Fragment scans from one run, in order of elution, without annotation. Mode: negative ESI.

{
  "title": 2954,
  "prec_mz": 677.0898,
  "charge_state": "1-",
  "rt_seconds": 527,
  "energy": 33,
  "mz_array": [65.949,105.119,128.036,150.018,167.044,181.060,193.060,201.071,202.079,203.086,207.039,236.066,294.071,326.042,328.059,433.198,677.089],
  "intensity_array": [28,30,65,83,103,75,72,130,1000,567,55,103,77,216,419,32,803]
}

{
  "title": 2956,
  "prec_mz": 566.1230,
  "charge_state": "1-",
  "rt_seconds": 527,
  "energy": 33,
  "mz_array": [58.030,74.025,74.947,99.056,128.036,143.046,201.071,202.079,203.087,227.069,254.079,268.139,272.089,288.064,304.061,306.078,421.997,455.106,566.123],
  "intensity_array": [30,34,26,38,118,106,105,1000,502,31,51,31,71,27,120,111,30,27,598]
}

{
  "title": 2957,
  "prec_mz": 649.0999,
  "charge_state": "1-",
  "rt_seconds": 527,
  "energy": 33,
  "mz_array": [128.036,183.018,201.071,202.079,203.086,252.039,310.042,342.015,344.033,354.928,649.099],
  "intensity_array": [93,79,104,1000,514,56,146,297,226,34,810]
}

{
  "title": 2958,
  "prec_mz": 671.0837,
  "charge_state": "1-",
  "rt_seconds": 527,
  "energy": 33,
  "mz_array": [128.035,143.047,167.045,181.059,201.071,202.079,203.087,236.947,254.078,272.089,306.078,326.041,328.059,555.235,671.078],
  "intensity_array": [80,55,35,29,99,1000,515,41,47,44,88,72,61,30,756]
}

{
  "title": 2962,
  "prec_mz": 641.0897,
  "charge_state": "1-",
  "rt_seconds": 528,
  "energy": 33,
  "mz_array": [69.088,74.991,94.997,96.993,105.018,161.098,173.025,184.213,201.071,202.054,202.079,203.087,205.202,334.909,355.857,443.226,457.107,543.058,625.068,641.094],
  "intensity_array": [31,39,175,42,60,36,55,31,149,37,1000,561,37,29,30,34,33,405,35,52]
}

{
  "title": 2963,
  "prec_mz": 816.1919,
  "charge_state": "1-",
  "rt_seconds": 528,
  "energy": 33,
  "mz_array": [67.021,93.007,121.162,167.045,181.060,201.073,202.079,203.086,266.226,311.141,326.043,328.057,555.241,633.126],
  "intensity_array": [30,32,32,39,35,158,1000,570,37,38,99,89,34,391]
}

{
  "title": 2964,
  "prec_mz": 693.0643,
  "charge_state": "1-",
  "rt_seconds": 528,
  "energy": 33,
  "mz_array": [69.081,150.017,167.044,201.072,202.079,203.087,326.044,328.059,342.799,380.733,485.580,538.025,673.508,693.064],
  "intensity_array": [32,45,41,60,1000,484,125,142,26,29,27,31,30,396]
}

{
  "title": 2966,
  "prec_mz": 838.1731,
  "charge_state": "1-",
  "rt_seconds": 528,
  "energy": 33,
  "mz_array": [167.044,168.839,201.072,202.079,203.036,203.087,306.077,328.056,356.049,594.805,655.105],
  "intensity_array": [38,34,156,1000,30,587,78,39,34,30,255]
}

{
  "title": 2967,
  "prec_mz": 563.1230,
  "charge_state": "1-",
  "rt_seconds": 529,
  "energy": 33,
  "mz_array": [59.015,99.057,143.047,187.883,201.071,202.079,203.086,224.067,315.103,563.120],
  "intensity_array": [28,31,32,28,116,1000,541,34,28,161]
}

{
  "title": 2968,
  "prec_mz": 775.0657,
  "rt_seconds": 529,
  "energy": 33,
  "mz_array": [99.869,150.096,201.071,202.079,203.087,326.044,328.059,330.868,677.089,715.044],
  "intensity_array": [27,27,122,1000,512,48,59,26,103,38]
}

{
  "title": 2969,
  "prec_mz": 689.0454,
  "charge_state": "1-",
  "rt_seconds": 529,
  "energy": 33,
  "mz_array": [130.856,135.059,149.890,201.072,202.054,202.079,203.086,232.953,249.823,383.979,666.757,689.046],
  "intensity_array": [29,29,29,135,30,1000,575,79,31,68,30,164]
}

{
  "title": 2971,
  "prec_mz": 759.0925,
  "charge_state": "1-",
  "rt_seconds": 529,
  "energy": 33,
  "mz_array": [197.034,201.071,202.079,203.087,308.755,328.057,365.871,453.769,593.121,699.066,759.087],
  "intensity_array": [30,154,1000,522,26,32,29,27,31,82,47]
}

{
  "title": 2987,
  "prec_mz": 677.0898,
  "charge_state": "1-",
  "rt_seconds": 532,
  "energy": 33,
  "mz_array": [150.019,167.044,170.957,193.059,201.072,202.079,203.086,236.064,294.071,326.043,328.057,403.183,677.092],
  "intensity_array": [35,54,30,49,116,1000,555,50,43,134,147,31,396]
}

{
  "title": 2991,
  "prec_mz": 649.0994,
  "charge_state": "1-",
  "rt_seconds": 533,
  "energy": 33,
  "mz_array": [94.047,128.036,186.993,201.071,202.054,202.059,202.079,203.087,310.041,342.016,344.031,387.248,480.114,511.620,620.772,649.103],
  "intensity_array": [25,40,26,117,35,19,1000,571,37,89,56,28,27,29,25,274]
}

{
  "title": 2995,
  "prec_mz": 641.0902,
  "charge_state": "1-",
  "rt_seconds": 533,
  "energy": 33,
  "mz_array": [50.021,51.002,94.997,105.018,173.025,201.072,202.079,203.086,543.057,641.086],
  "intensity_array": [32,32,177,62,59,153,1000,542,334,60]
}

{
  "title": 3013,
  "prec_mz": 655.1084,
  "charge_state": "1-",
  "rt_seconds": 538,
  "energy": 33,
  "mz_array": [128.035,181.059,201.071,202.079,203.087,272.089,306.075,307.806,326.044,328.060,655.107],
  "intensity_array": [77,34,151,1000,540,43,76,38,72,67,509]
}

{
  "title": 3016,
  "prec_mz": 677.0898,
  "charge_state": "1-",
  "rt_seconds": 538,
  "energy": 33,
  "mz_array": [108.935,167.044,181.059,201.072,202.079,203.087,236.065,326.043,328.060,677.090],
  "intensity_array": [35,40,28,113,1000,546,34,78,102,270]
}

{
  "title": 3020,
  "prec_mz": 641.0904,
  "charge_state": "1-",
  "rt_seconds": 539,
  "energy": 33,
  "mz_array": [68.996,71.102,94.997,96.993,105.018,155.015,173.025,178.139,201.071,202.079,203.087,331.696,418.364,443.982,479.182,543.057,641.089],
  "intensity_array": [31,27,177,36,43,50,73,30,117,1000,565,30,33,35,33,373,56]
}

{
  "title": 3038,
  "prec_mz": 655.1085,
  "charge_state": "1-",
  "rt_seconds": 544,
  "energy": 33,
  "mz_array": [128.036,143.046,167.044,201.071,202.079,203.087,306.075,320.194,607.527,655.106],
  "intensity_array": [39,39,43,154,1000,517,29,26,37,336]
}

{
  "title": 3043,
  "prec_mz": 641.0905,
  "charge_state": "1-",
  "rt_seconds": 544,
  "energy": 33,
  "mz_array": [74.991,93.001,94.997,96.993,105.018,116.095,173.026,201.072,202.079,203.087,378.294,543.057,641.094],
  "intensity_array": [24,26,132,25,56,27,34,136,1000,500,25,317,41]
}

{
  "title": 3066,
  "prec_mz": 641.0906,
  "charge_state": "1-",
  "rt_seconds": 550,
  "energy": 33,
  "mz_array": [93.002,94.997,96.992,105.018,201.071,202.079,203.087,399.066,498.894,543.056,625.060,641.094],
  "intensity_array": [26,174,35,27,130,1000,609,30,31,231,33,70]
}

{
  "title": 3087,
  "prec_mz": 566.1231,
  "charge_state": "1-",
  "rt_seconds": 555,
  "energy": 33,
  "mz_array": [73.916,128.036,143.047,148.827,155.047,168.830,177.937,194.844,201.071,202.079,203.087,272.090,304.061,306.076,533.403,566.125],
  "intensity_array": [25,61,54,31,24,28,33,30,144,1000,503,44,42,60,28,308]
}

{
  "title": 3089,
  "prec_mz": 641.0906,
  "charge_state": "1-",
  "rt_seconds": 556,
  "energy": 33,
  "mz_array": [94.997,105.018,153.867,159.100,169.793,173.025,201.071,202.079,203.086,460.405,543.056,641.093],
  "intensity_array": [147,50,24,25,43,40,154,1000,523,27,330,69]
}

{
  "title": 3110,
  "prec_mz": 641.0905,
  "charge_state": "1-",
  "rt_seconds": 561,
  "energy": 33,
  "mz_array": [94.997,105.018,173.025,201.071,202.054,202.079,202.103,203.086,219.080,361.007,483.278,543.056,605.285,641.088],
  "intensity_array": [134,31,51,152,25,1000,30,597,28,27,26,214,25,58]
}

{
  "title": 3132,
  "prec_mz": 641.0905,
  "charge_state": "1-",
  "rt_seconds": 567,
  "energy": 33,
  "mz_array": [91.919,94.997,105.018,133.013,173.026,201.072,202.059,202.079,203.087,543.055,597.322,641.090],
  "intensity_array": [27,149,34,29,73,194,23,1000,570,262,31,63]
}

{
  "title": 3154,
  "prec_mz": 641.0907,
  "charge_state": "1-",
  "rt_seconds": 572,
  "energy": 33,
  "mz_array": [93.001,94.997,96.994,105.018,173.025,201.071,202.056,202.079,203.086,429.348,543.056,641.094],
  "intensity_array": [43,135,34,43,33,208,25,1000,551,29,298,62]
}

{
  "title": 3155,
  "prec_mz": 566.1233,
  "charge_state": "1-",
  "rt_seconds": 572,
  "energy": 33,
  "mz_array": [128.036,143.045,201.071,202.079,202.103,203.086,224.211,272.091,304.062,306.076,566.123],
  "intensity_array": [40,39,164,1000,40,598,28,28,50,34,247]
}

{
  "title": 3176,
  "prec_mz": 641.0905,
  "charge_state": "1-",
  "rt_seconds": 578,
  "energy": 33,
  "mz_array": [94.997,96.993,105.017,121.990,133.012,155.015,199.976,201.071,202.079,203.086,341.379,464.121,543.055,625.063,634.219,641.089],
  "intensity_array": [151,46,32,27,28,26,29,160,1000,569,26,26,285,30,33,63]
}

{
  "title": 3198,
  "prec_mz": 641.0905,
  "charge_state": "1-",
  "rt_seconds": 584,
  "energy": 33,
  "mz_array": [93.002,94.997,105.018,109.149,173.025,201.072,202.054,202.079,202.104,203.087,392.749,443.244,543.055,607.542,641.091],
  "intensity_array": [25,103,27,21,37,147,24,1000,28,577,22,21,203,22,59]
}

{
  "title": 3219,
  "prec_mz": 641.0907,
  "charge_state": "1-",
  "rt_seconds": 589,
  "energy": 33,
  "mz_array": [74.991,93.001,94.997,96.993,152.828,173.025,201.072,202.079,202.104,203.086,274.715,358.710,367.027,465.175,543.056,607.518,641.093],
  "intensity_array": [23,27,96,24,21,48,174,1000,34,521,22,24,24,23,240,28,62]
}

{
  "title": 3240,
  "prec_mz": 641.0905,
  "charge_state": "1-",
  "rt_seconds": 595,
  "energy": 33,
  "mz_array": [94.997,105.018,155.015,173.026,201.071,202.079,203.087,268.331,543.055,625.055,641.095],
  "intensity_array": [163,36,26,49,157,1000,501,30,296,37,60]
}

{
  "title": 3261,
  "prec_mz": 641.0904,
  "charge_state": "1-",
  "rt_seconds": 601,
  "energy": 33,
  "mz_array": [94.997,105.018,155.016,173.025,201.071,202.079,203.086,214.209,543.057,641.094],
  "intensity_array": [121,36,26,52,187,1000,610,22,205,49]
}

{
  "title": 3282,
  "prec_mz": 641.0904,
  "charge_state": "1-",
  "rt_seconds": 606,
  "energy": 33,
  "mz_array": [93.002,94.997,105.018,126.042,173.026,200.953,201.071,202.058,202.079,203.087,543.055,561.067,625.063,641.087],
  "intensity_array": [30,119,32,25,41,27,175,27,1000,546,267,25,28,44]
}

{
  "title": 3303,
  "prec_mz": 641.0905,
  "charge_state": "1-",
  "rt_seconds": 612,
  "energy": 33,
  "mz_array": [94.997,96.992,105.018,173.025,201.071,202.079,202.104,203.087,543.057,596.611,603.426,607.528,625.051,641.094],
  "intensity_array": [138,42,27,30,212,1000,31,553,206,27,27,25,33,62]
}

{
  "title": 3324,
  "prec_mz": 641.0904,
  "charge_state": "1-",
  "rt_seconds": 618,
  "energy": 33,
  "mz_array": [94.997,96.993,97.871,105.019,123.907,173.025,201.071,202.079,203.087,369.954,543.058,568.033,641.090],
  "intensity_array": [115,27,25,26,26,36,203,1000,613,24,238,21,63]
}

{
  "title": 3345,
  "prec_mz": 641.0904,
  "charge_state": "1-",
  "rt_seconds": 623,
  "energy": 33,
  "mz_array": [94.997,105.018,153.020,173.026,201.072,202.079,203.087,259.061,269.218,530.566,535.603,543.057,611.082,641.091],
  "intensity_array": [177,56,33,65,202,1000,542,29,28,31,27,246,31,66]
}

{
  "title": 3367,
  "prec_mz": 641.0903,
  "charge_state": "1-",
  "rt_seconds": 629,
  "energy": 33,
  "mz_array": [93.002,94.997,105.018,134.002,201.071,202.079,202.103,203.087,387.216,543.056,641.091],
  "intensity_array": [31,117,35,25,266,1000,35,598,28,301,59]
}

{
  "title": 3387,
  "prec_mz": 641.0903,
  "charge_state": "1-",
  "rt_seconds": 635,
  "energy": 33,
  "mz_array": [94.997,103.039,105.018,142.815,159.021,173.025,201.071,202.079,203.087,538.571,543.057,641.091],
  "intensity_array": [154,28,43,25,27,42,237,1000,595,30,261,60]
}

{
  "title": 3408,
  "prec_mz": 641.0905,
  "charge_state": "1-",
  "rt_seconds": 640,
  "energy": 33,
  "mz_array": [65.883,80.924,93.001,94.997,96.993,105.018,201.071,202.079,203.087,529.529,543.059,625.058,641.091],
  "intensity_array": [26,23,27,107,26,37,195,1000,535,21,220,34,42]
}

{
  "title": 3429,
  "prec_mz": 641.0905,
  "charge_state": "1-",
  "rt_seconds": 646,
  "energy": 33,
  "mz_array": [93.001,94.997,105.018,153.019,173.025,201.071,202.079,203.087,543.056],
  "intensity_array": [32,149,51,29,29,253,1000,532,252]
}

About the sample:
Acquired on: Thermo Orbitrap Exploris 120
Run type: pooled QC
Sample: chromatography: HILIC; ACQUITY UPLC BEH Amide (150 x 2.1 mm, 1.7 μm); material: Colon
Data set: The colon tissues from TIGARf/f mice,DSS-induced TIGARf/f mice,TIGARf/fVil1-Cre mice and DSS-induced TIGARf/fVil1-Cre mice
